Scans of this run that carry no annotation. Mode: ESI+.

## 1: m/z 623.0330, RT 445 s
623.0307 97
558.0162 30
540.0057 100
477.9897 35
475.9940 21
455.9868 17
415.9719 15
413.9767 16
393.9692 23
331.9536 13

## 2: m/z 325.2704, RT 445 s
325.2733 100
284.3341 14
176.1434 8
150.1038 9
144.0972 11
138.1373 9
133.1111 8
115.0714 9
108.0980 13
107.0914 11

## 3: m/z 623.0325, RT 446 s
623.0319 100
558.0162 33
541.0073 14
540.0068 97
477.9887 40
475.9925 20
455.9876 19
415.9737 14
413.9753 13
393.9699 22

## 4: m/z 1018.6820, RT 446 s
1018.6818 100
1016.6685 2
958.6435 1
774.5373 2
773.5399 2
772.5261 3
745.5261 1
744.4994 2
184.0698 2
153.0951 1

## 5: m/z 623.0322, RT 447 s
623.0331 100
558.0164 33
541.0084 11
540.0060 94
477.9883 37
475.9937 19
455.9855 17
415.9738 15
413.9779 13
393.9704 14

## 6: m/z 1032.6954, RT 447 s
1032.7013 100
1030.6727 7
945.6556 3
944.6388 5
759.5275 3
758.5110 6
554.2653 2
553.2577 3
368.2486 2
184.0765 3

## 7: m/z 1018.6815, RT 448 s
1018.6814 100
1016.6735 4
930.6243 2
773.5355 2
772.5204 2
744.4935 2
553.2575 2
483.2997 2
349.2100 2
317.1656 2

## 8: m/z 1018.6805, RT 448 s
1018.6816 100
1016.6642 7
745.4995 3
744.5110 3
730.4717 3
554.2712 2
525.3465 2
355.2030 3
184.0768 3
169.1022 3

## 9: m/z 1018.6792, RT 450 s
1018.6822 100
1016.6737 1
930.6221 1
746.5070 1
745.5003 3
744.5001 6

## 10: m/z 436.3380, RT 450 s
436.3361 100
215.1766 7
203.1815 19
201.1597 13
189.1641 16
175.1407 10
157.0900 7
149.1396 11
147.1204 11
133.1043 11

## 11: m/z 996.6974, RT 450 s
623.4143 19
511.3309 19
510.3267 72
467.3251 28
454.3127 21
453.3051 83
369.2544 29
368.2534 100
340.2589 31
255.1725 20

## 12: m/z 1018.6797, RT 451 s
1018.6831 100
1016.6643 1
959.6513 1
931.6210 1
930.6428 1
773.5397 1
772.5240 3
745.4927 2
744.4961 4
368.2567 1

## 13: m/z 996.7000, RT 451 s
524.3412 26
510.3290 55
467.3220 50
453.3064 61
382.2719 24
369.2570 38
368.2527 100
340.2547 20
270.2164 19
255.1705 20

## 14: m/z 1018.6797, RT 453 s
1018.6812 100
772.5273 6
744.4990 2
712.9429 1
567.4379 2
510.3315 1
333.1953 1
259.1728 1
239.0995 1
184.0749 1

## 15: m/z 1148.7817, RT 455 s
1148.7841 100
1146.7681 4
945.6557 1
944.6486 1
759.5188 4
758.5200 5
594.2780 1
467.3275 2
355.2104 1
184.0747 1

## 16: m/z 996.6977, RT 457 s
511.3230 20
510.3274 89
454.3087 17
453.3067 59
369.2581 30
368.2545 100
341.2579 16
340.2605 32
270.2155 19
255.1669 18

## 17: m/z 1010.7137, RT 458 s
637.4275 21
525.3479 25
524.3438 92
468.3258 25
467.3220 91
374.2899 17
369.2570 23
368.2534 100
340.2589 33
270.2170 16

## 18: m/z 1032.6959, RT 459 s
1032.6967 100
1030.6826 1
945.6441 1
944.6487 2
760.5217 1
759.5155 3
758.5161 6

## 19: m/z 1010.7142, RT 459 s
525.3463 22
524.3434 62
468.3242 25
467.3219 89
374.2901 18
369.2581 18
368.2527 100
340.2585 29
270.2191 17
255.1700 24

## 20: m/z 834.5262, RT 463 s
834.5253 29
729.4062 21
652.4675 25
651.4657 22
647.3414 17
633.4504 20
605.4143 27
565.3853 19
184.0755 100
146.9844 58

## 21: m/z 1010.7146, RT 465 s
637.4254 20
525.3466 21
524.3442 64
468.3251 23
467.3221 86
369.2561 23
368.2541 100
340.2605 30
270.2181 23
255.1711 22

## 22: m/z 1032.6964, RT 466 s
1032.6981 100
760.5452 1
759.5139 2
758.5141 4
451.3185 1
411.3287 1
260.1769 1
259.1686 2
215.1437 1
184.0778 1

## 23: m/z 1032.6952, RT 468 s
1032.6945 100
758.5181 9
691.3972 4
476.2606 4
379.1944 5
265.1371 5
259.2419 7
211.1414 5
184.0698 4
123.0483 5

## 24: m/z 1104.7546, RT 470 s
1104.7531 100
1102.7217 1
945.6440 1
944.6368 1
760.5154 1
759.5159 1
758.5099 5
682.6285 1
681.6451 1
680.6544 1

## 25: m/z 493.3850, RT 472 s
493.3849 100
477.3281 3
453.3183 2
452.3236 4
451.3239 4
212.1652 2
173.1010 2
135.0833 2
105.0748 2
100.0740 2

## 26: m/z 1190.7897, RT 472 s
1190.7946 100
1188.7925 1
944.6371 1
759.5168 2
758.5131 6
567.3514 1
525.3438 1
524.3408 2
468.3050 1
467.3234 1

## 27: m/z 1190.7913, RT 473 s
1190.7916 100
1188.7534 2
759.5179 3
758.5187 6
605.5500 1
568.3627 1
567.3553 3
482.2937 2
392.3012 1
368.2486 1

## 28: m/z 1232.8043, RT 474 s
1232.8035 100
1230.7845 15
823.4577 14
758.5113 8
469.2604 21
468.2834 9
456.2596 13
455.2479 45
370.1982 15
184.0719 10

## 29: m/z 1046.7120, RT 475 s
1046.7119 100
848.5169 2
744.4916 4
685.4494 3
592.6948 5
489.3795 3
381.2467 3
317.2053 3
261.2202 3
259.1716 3

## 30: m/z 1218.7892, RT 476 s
1218.7878 100
836.5422 21
814.5653 9
744.5037 11
606.5529 18
605.5486 28
469.2592 10
456.2550 9
455.2516 17
184.0759 66

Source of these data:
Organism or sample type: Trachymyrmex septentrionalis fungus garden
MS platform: maXis
Run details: extract: dichloromethane:methanol 2:1; time: day 4; treatment: Trichoderma sp. JKS1884; material: fungus garden
Title: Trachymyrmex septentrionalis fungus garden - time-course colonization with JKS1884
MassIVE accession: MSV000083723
